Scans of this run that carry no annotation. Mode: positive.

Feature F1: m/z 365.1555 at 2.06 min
(123.039 8)
(184.079 6)
(217.132 7)
(255.115 7)
(305.160 26)
(306.158 7)
(345.105 8)
(354.665 6)
(363.162 100)
(365.156 69)

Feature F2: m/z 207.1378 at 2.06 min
(85.027 94)
(113.057 76)
(123.127 98)
(139.038 76)
(149.099 76)
(152.063 90)
(152.082 80)
(161.091 74)
(162.098 66)
(207.141 100)

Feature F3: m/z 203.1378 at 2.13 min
(95.084 7)
(123.081 31)
(142.118 7)
(151.075 12)
(169.086 35)
(170.087 9)
(185.043 6)
(187.097 94)
(195.057 8)
(203.139 100)

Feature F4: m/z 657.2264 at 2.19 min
(97.087 4)
(145.097 4)
(156.010 35)
(207.146 7)
(271.031 100)
(272.029 13)
(275.085 4)
(409.170 4)
(528.641 4)
(577.775 5)

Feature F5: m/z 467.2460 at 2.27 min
(163.074 2)
(167.071 2)
(181.049 2)
(213.112 2)
(234.097 2)
(243.082 2)
(281.135 3)
(283.149 3)
(287.147 4)
(467.245 100)

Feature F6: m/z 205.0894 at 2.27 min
(91.053 4)
(123.081 6)
(145.019 5)
(149.097 9)
(172.056 7)
(174.071 6)
(181.039 4)
(182.092 4)
(183.077 14)
(205.090 100)

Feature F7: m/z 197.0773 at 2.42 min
(81.032 5)
(91.054 12)
(103.000 6)
(119.054 6)
(148.022 7)
(149.089 5)
(151.019 5)
(151.109 10)
(157.023 5)
(197.077 100)

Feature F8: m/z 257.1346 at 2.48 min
(111.079 12)
(123.078 12)
(129.094 14)
(165.094 15)
(215.033 12)
(215.058 12)
(233.044 30)
(234.052 14)
(239.130 18)
(257.135 100)

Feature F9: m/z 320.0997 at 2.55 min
(153.050 33)
(158.997 31)
(167.069 33)
(187.074 64)
(249.112 100)
(270.016 32)
(281.002 35)
(283.149 32)
(318.167 34)
(320.103 73)

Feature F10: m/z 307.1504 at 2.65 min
(95.073 5)
(125.098 5)
(177.048 5)
(184.033 5)
(188.069 4)
(189.042 4)
(233.112 4)
(261.119 4)
(305.135 12)
(307.153 100)

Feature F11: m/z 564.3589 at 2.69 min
(89.059 25)
(133.085 23)
(177.111 12)
(221.138 4)
(307.148 3)
(547.332 74)
(548.336 14)
(549.337 4)
(564.359 100)

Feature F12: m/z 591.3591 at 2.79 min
(89.059 52)
(133.084 80)
(177.110 31)
(219.122 9)
(221.137 17)
(265.161 11)
(309.190 8)
(397.242 7)
(547.336 8)
(591.361 100)

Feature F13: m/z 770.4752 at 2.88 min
(89.059 19)
(101.060 3)
(133.085 30)
(177.111 15)
(178.114 3)
(221.138 4)
(753.447 31)
(754.450 11)
(755.442 5)
(770.475 100)

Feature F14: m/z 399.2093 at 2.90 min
(89.058 8)
(167.071 12)
(211.093 31)
(217.086 16)
(247.094 8)
(330.108 11)
(383.149 14)
(396.702 19)
(397.207 9)
(399.209 100)

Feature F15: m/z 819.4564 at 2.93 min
(89.058 1)
(133.085 1)
(798.479 1)
(815.504 2)
(816.503 2)
(819.457 100)

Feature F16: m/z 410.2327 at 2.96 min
(87.043 17)
(89.060 100)
(133.086 73)
(144.076 20)
(177.112 31)
(188.100 20)
(349.182 21)
(393.210 20)
(405.210 17)
(408.200 21)

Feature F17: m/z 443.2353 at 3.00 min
(89.059 9)
(133.085 4)
(432.245 7)
(432.746 3)
(433.247 2)
(437.231 3)
(440.228 4)
(440.728 20)
(441.232 8)
(443.237 100)

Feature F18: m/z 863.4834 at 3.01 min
(89.060 1)
(133.086 1)
(347.182 1)
(482.209 1)
(859.527 1)
(860.518 1)
(861.525 1)
(863.484 100)

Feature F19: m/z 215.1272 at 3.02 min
(97.103 22)
(125.095 7)
(157.037 4)
(162.042 4)
(168.081 4)
(180.148 4)
(196.069 4)
(196.104 4)
(198.108 4)
(215.127 100)

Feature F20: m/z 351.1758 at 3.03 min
(105.067 4)
(107.091 4)
(109.105 4)
(111.077 5)
(135.077 4)
(293.174 4)
(331.183 4)
(333.170 9)
(349.170 16)
(351.178 100)

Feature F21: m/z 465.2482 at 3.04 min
(89.059 8)
(133.085 7)
(393.216 3)
(437.237 3)
(454.256 8)
(454.762 4)
(462.240 22)
(462.740 20)
(463.243 8)
(465.249 100)

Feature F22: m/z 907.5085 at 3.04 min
(89.058 1)
(133.085 1)
(177.109 1)
(886.522 1)
(903.554 4)
(904.560 2)
(905.567 1)
(907.508 100)

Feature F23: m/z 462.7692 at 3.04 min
(89.059 80)
(101.059 16)
(133.085 69)
(177.111 28)
(361.180 13)
(393.208 14)
(437.241 19)
(443.265 24)
(454.259 100)
(454.760 38)

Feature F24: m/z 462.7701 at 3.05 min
(89.059 91)
(133.084 66)
(177.111 21)
(313.180 15)
(393.208 20)
(437.234 29)
(443.264 19)
(454.257 100)
(454.759 33)
(455.262 14)

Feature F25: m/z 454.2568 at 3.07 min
(89.059 100)
(101.058 9)
(133.084 55)
(145.083 10)
(166.088 10)
(177.111 30)
(349.179 9)
(393.208 13)
(449.237 12)
(454.252 14)

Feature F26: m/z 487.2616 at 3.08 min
(89.059 10)
(133.085 8)
(177.111 3)
(437.233 3)
(476.270 12)
(476.772 5)
(484.253 26)
(484.754 17)
(485.255 6)
(487.262 100)

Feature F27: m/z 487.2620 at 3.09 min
(89.059 11)
(133.085 9)
(177.111 5)
(437.235 4)
(476.270 13)
(476.772 5)
(484.253 30)
(484.754 19)
(485.254 7)
(487.262 100)

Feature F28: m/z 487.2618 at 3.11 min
(89.059 9)
(133.084 11)
(177.109 3)
(393.217 3)
(476.273 13)
(481.263 3)
(484.253 26)
(484.755 19)
(485.255 6)
(487.262 100)

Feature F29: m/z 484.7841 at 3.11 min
(89.059 100)
(133.084 76)
(177.109 21)
(393.208 16)
(465.290 20)
(473.795 19)
(476.272 45)
(476.771 26)
(481.259 19)
(483.260 46)

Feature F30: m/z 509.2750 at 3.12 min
(89.058 6)
(133.086 8)
(177.110 4)
(181.049 22)
(498.285 13)
(498.786 8)
(506.266 26)
(506.769 19)
(507.270 10)
(509.275 100)

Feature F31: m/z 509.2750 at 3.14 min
(89.059 7)
(133.085 7)
(181.048 20)
(481.262 5)
(498.286 14)
(498.787 6)
(506.267 25)
(506.768 16)
(507.269 9)
(509.275 100)

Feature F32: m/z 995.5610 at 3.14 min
(89.059 1)
(133.091 1)
(145.087 1)
(177.111 1)
(415.112 1)
(975.586 1)
(991.609 5)
(992.619 2)
(993.538 1)
(995.562 100)

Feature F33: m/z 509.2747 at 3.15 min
(89.059 7)
(133.084 8)
(177.112 3)
(181.048 8)
(498.286 9)
(498.787 7)
(506.267 26)
(506.766 18)
(507.269 9)
(509.276 100)

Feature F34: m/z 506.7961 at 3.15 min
(89.059 85)
(133.085 100)
(177.110 24)
(181.047 62)
(481.258 17)
(484.754 19)
(498.286 69)
(498.785 62)
(505.224 24)
(505.262 28)

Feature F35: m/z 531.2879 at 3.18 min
(89.059 11)
(133.085 9)
(177.112 4)
(481.264 4)
(520.298 8)
(520.798 9)
(528.280 23)
(528.780 16)
(529.284 6)
(531.288 100)

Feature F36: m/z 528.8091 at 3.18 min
(89.059 51)
(133.085 60)
(177.110 31)
(393.210 15)
(437.236 19)
(481.262 17)
(509.310 24)
(520.298 100)
(520.798 55)
(525.291 14)

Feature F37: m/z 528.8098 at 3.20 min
(89.059 100)
(133.085 89)
(177.113 38)
(437.234 15)
(481.261 15)
(509.305 18)
(509.810 16)
(520.298 57)
(520.800 49)
(525.287 18)

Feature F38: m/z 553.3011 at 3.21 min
(89.059 9)
(133.085 8)
(177.112 3)
(481.262 4)
(542.310 11)
(542.811 9)
(550.291 21)
(550.795 15)
(551.294 9)
(553.302 100)

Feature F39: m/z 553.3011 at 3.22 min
(89.060 6)
(133.084 4)
(177.111 3)
(542.312 11)
(542.812 7)
(543.316 3)
(550.290 17)
(550.796 15)
(551.295 8)
(553.302 100)

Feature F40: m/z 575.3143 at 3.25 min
(89.059 6)
(133.084 7)
(177.110 3)
(481.263 3)
(564.326 10)
(564.825 8)
(572.306 19)
(572.810 12)
(573.310 5)
(575.314 100)

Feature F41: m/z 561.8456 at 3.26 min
(89.059 83)
(101.059 16)
(133.085 100)
(177.111 44)
(221.139 16)
(393.209 11)
(437.230 13)
(481.258 22)
(553.333 17)
(553.832 13)

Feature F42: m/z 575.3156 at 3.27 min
(89.059 6)
(133.086 6)
(177.111 3)
(564.324 10)
(564.825 5)
(565.328 3)
(572.306 20)
(572.807 10)
(573.313 6)
(575.314 100)

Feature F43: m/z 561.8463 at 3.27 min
(89.058 93)
(133.085 100)
(177.111 55)
(305.154 16)
(437.235 17)
(481.258 20)
(525.296 20)
(553.331 25)
(553.835 28)
(560.280 16)

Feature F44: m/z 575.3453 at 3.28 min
(87.042 9)
(89.059 78)
(101.058 13)
(133.085 100)
(134.088 9)
(177.110 60)
(221.140 20)
(265.167 9)
(564.326 12)
(572.309 18)

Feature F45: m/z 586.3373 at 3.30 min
(89.059 84)
(133.085 100)
(177.109 48)
(221.138 14)
(247.135 13)
(437.239 18)
(525.293 18)
(575.343 24)
(581.321 14)
(586.335 41)

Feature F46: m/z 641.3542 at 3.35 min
(89.060 4)
(133.085 6)
(184.073 6)
(481.259 4)
(630.361 13)
(630.869 7)
(638.349 13)
(638.860 10)
(639.375 10)
(641.356 100)

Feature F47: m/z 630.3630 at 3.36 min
(89.058 100)
(133.084 67)
(177.113 69)
(349.179 24)
(437.227 16)
(481.255 25)
(613.342 19)
(619.872 27)
(627.880 18)
(630.359 55)

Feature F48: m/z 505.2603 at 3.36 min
(137.061 2)
(163.081 3)
(166.062 3)
(305.140 2)
(343.155 2)
(451.268 2)
(459.260 4)
(503.208 3)
(503.248 5)
(505.261 100)

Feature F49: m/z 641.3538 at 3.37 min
(167.069 6)
(184.070 7)
(417.155 7)
(630.363 8)
(630.864 7)
(638.872 7)
(639.298 5)
(639.337 5)
(639.374 6)
(641.355 100)

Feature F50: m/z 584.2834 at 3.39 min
(106.028 6)
(124.037 6)
(184.073 100)
(185.073 8)
(268.081 15)
(581.302 8)
(581.352 13)
(582.235 10)
(582.324 42)
(584.283 62)

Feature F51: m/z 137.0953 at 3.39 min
(81.069 7)
(93.070 13)
(95.044 6)
(95.084 12)
(96.091 5)
(99.080 7)
(109.094 5)
(119.086 10)
(122.079 10)
(137.094 100)

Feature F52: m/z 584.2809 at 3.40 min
(125.001 5)
(137.060 6)
(184.072 100)
(207.063 6)
(209.077 7)
(268.081 19)
(581.331 13)
(582.242 7)
(582.321 41)
(584.283 66)

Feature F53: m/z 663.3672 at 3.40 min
(89.060 14)
(121.063 14)
(139.073 18)
(181.050 12)
(301.129 13)
(349.191 12)
(652.885 15)
(660.861 17)
(661.387 13)
(663.367 100)

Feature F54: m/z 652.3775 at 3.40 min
(133.084 100)
(175.098 37)
(177.109 38)
(205.046 33)
(231.104 38)
(265.164 44)
(349.161 54)
(649.294 37)
(650.363 32)
(652.372 46)

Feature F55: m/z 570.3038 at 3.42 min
(102.065 3)
(133.083 5)
(165.090 5)
(184.073 100)
(185.073 5)
(567.287 8)
(568.239 4)
(568.287 6)
(568.323 9)
(570.304 75)

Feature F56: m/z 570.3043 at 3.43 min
(167.071 10)
(181.052 12)
(184.073 100)
(249.145 6)
(340.126 6)
(359.151 10)
(550.280 6)
(567.315 28)
(568.317 16)
(570.303 97)

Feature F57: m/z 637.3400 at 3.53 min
(95.048 5)
(133.081 4)
(195.100 3)
(227.062 3)
(337.197 3)
(465.177 4)
(467.230 5)
(635.323 5)
(635.362 10)
(637.341 100)

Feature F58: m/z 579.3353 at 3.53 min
(183.066 6)
(195.099 5)
(223.066 6)
(405.153 9)
(563.278 5)
(576.321 8)
(577.230 9)
(577.275 16)
(577.310 16)
(579.337 100)

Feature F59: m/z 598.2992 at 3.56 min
(184.072 100)
(185.076 4)
(595.333 3)
(598.299 60)

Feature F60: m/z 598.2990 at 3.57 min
(124.999 4)
(184.072 100)
(185.076 6)
(595.333 3)
(598.298 68)

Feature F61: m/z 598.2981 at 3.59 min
(124.998 4)
(184.072 91)
(185.075 7)
(595.347 6)
(598.299 100)

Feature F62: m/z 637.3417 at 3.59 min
(161.058 2)
(177.123 2)
(181.043 2)
(279.090 2)
(351.219 2)
(457.228 2)
(633.859 2)
(635.309 7)
(635.370 5)
(637.339 100)

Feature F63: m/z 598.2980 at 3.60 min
(124.998 9)
(167.070 3)
(184.072 100)
(185.079 6)
(327.200 3)
(595.345 10)
(596.314 3)
(596.360 8)
(598.302 55)

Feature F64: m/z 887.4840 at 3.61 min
(127.079 3)
(200.136 3)
(290.127 3)
(437.237 3)
(467.266 4)
(567.099 3)
(841.469 3)
(884.523 3)
(885.463 7)
(887.482 100)

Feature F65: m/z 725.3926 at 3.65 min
(135.073 1)
(304.189 1)
(335.182 2)
(337.149 1)
(351.213 2)
(411.132 1)
(544.286 2)
(722.770 2)
(723.363 2)
(725.392 100)

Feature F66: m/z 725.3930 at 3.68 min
(184.069 1)
(185.115 1)
(187.090 1)
(216.130 2)
(245.116 1)
(409.124 1)
(537.291 3)
(721.388 2)
(723.492 1)
(725.394 100)

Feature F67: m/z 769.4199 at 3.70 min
(89.059 1)
(351.212 1)
(365.199 1)
(427.196 1)
(581.344 1)
(748.439 1)
(765.466 1)
(766.325 1)
(767.407 1)
(769.420 100)

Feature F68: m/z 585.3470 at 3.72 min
(133.086 21)
(184.072 39)
(215.126 100)
(303.178 18)
(347.208 16)
(391.232 16)
(567.337 40)
(582.309 34)
(583.307 33)
(585.352 17)

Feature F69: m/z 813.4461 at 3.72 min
(215.127 1)
(339.120 1)
(423.202 1)
(427.197 1)
(449.259 1)
(793.470 1)
(809.497 2)
(810.493 2)
(811.402 2)
(813.445 100)

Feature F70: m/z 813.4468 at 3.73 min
(215.128 1)
(427.194 1)
(443.157 1)
(792.465 1)
(809.416 1)
(809.494 4)
(810.447 1)
(810.498 2)
(811.444 1)
(813.445 100)

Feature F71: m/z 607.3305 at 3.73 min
(89.058 2)
(177.115 1)
(216.137 1)
(265.140 1)
(392.223 2)
(419.231 2)
(604.380 2)
(605.199 2)
(605.329 2)
(607.330 100)

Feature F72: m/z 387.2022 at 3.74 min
(125.095 34)
(135.082 15)
(189.110 23)
(199.096 15)
(333.230 19)
(335.222 19)
(351.204 20)
(385.131 16)
(385.176 20)
(387.200 100)

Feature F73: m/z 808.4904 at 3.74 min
(89.060 30)
(133.084 23)
(177.113 25)
(215.127 100)
(216.129 20)
(259.154 17)
(405.186 18)
(625.339 14)
(791.458 32)
(808.488 92)

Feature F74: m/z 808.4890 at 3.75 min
(89.059 18)
(197.115 13)
(215.127 100)
(216.129 28)
(235.095 15)
(259.153 13)
(303.179 16)
(409.178 12)
(791.467 21)
(808.491 83)

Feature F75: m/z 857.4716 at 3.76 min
(215.127 1)
(463.228 1)
(669.392 1)
(836.499 1)
(853.519 2)
(854.423 1)
(854.529 3)
(855.397 1)
(855.455 1)
(857.472 100)

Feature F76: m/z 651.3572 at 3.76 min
(133.087 1)
(184.073 2)
(391.161 1)
(463.246 1)
(613.290 1)
(648.427 2)
(649.284 1)
(649.342 3)
(649.441 1)
(651.358 100)

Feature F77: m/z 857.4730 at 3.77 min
(167.068 1)
(215.128 2)
(216.137 1)
(413.210 1)
(427.165 1)
(451.264 1)
(465.246 2)
(853.524 3)
(854.512 2)
(857.471 100)

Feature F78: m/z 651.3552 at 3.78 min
(90.063 2)
(133.088 3)
(167.064 3)
(184.073 14)
(403.135 3)
(435.202 3)
(465.180 3)
(472.256 4)
(649.341 5)
(651.356 100)

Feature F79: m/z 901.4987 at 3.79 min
(215.126 1)
(216.131 1)
(304.183 1)
(453.217 1)
(880.504 1)
(897.458 1)
(897.549 4)
(898.543 2)
(899.555 1)
(901.498 100)

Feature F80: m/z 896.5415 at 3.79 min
(125.099 7)
(133.084 21)
(177.112 20)
(215.125 54)
(216.127 9)
(259.154 15)
(303.181 11)
(893.441 10)
(894.347 7)
(896.541 100)

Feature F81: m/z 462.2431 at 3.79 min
(89.055 8)
(133.083 8)
(215.130 16)
(216.131 8)
(442.248 14)
(442.748 8)
(459.248 36)
(459.734 8)
(460.252 22)
(462.244 100)

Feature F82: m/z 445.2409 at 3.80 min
(133.083 6)
(153.093 11)
(167.071 8)
(215.124 8)
(221.121 10)
(409.259 10)
(429.251 8)
(443.219 10)
(443.724 9)
(445.242 100)

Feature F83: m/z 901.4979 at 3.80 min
(133.083 1)
(184.070 1)
(215.126 2)
(303.174 1)
(493.274 1)
(505.196 1)
(897.536 4)
(898.556 3)
(899.487 1)
(901.498 100)

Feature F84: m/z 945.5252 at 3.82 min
(89.060 1)
(133.083 1)
(167.074 1)
(215.127 1)
(260.157 1)
(475.273 1)
(941.573 6)
(942.573 2)
(943.568 2)
(945.525 100)

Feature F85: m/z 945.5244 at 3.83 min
(177.113 1)
(184.068 1)
(215.127 3)
(216.131 1)
(259.150 1)
(941.577 4)
(942.572 2)
(943.493 1)
(943.573 1)
(945.524 100)

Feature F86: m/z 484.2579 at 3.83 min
(89.058 11)
(121.075 10)
(133.086 10)
(189.111 13)
(215.125 33)
(464.255 22)
(481.243 33)
(481.748 18)
(482.254 8)
(484.256 100)

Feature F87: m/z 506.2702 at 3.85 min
(89.062 6)
(125.094 5)
(215.128 23)
(420.239 5)
(486.276 37)
(486.776 6)
(503.263 37)
(503.763 26)
(504.276 10)
(506.272 100)

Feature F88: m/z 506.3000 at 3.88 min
(89.059 56)
(121.075 30)
(125.095 16)
(133.085 39)
(177.109 26)
(215.126 100)
(486.272 17)
(503.268 43)
(503.764 22)
(504.287 18)

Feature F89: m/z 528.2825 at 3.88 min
(133.084 12)
(171.103 19)
(215.128 24)
(229.139 11)
(508.285 15)
(508.787 10)
(525.274 32)
(525.776 16)
(526.277 10)
(528.284 100)

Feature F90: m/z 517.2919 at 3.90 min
(89.061 14)
(133.087 35)
(139.036 15)
(157.088 12)
(197.118 15)
(215.126 100)
(259.159 12)
(508.293 21)
(508.782 32)
(515.261 20)

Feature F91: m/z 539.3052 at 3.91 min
(89.059 22)
(125.096 18)
(133.087 14)
(215.127 100)
(530.299 52)
(530.801 36)
(536.273 22)
(536.322 15)
(537.264 21)
(537.337 84)

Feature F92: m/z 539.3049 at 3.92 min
(89.060 22)
(197.115 13)
(215.126 84)
(530.301 25)
(530.801 37)
(536.269 19)
(536.332 28)
(536.771 17)
(537.263 30)
(537.341 100)

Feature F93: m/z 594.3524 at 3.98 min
(121.074 20)
(133.084 28)
(177.112 21)
(199.134 19)
(215.127 100)
(216.132 19)
(259.151 15)
(585.347 16)
(591.325 53)
(592.331 22)

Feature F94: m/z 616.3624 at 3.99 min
(89.058 12)
(133.084 28)
(177.111 18)
(215.127 100)
(216.128 14)
(303.176 12)
(596.336 19)
(613.331 26)
(613.837 22)
(614.356 19)

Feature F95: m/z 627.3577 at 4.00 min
(89.061 20)
(133.083 19)
(177.113 25)
(215.128 72)
(411.196 19)
(618.358 22)
(618.854 46)
(624.034 100)
(624.318 30)
(625.348 27)

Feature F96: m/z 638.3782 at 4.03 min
(101.059 15)
(133.084 51)
(215.126 100)
(221.139 17)
(245.139 14)
(303.181 14)
(629.374 31)
(635.356 75)
(636.357 60)
(636.838 17)

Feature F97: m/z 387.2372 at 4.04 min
(97.100 13)
(125.095 37)
(153.089 11)
(171.098 12)
(172.104 12)
(179.106 15)
(189.110 22)
(367.246 13)
(385.199 17)
(387.238 100)

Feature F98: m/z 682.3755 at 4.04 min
(89.060 6)
(133.084 7)
(215.128 24)
(259.149 7)
(662.383 9)
(671.387 6)
(679.376 25)
(679.895 16)
(680.401 24)
(682.376 100)

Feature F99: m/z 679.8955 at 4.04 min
(89.059 45)
(177.113 23)
(215.128 100)
(353.227 23)
(662.395 16)
(671.888 19)
(677.329 22)
(677.393 42)
(678.363 24)
(679.892 46)

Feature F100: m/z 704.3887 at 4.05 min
(89.060 8)
(184.069 9)
(215.124 12)
(216.137 8)
(684.391 8)
(687.356 10)
(701.391 18)
(701.916 12)
(702.395 12)
(704.386 100)
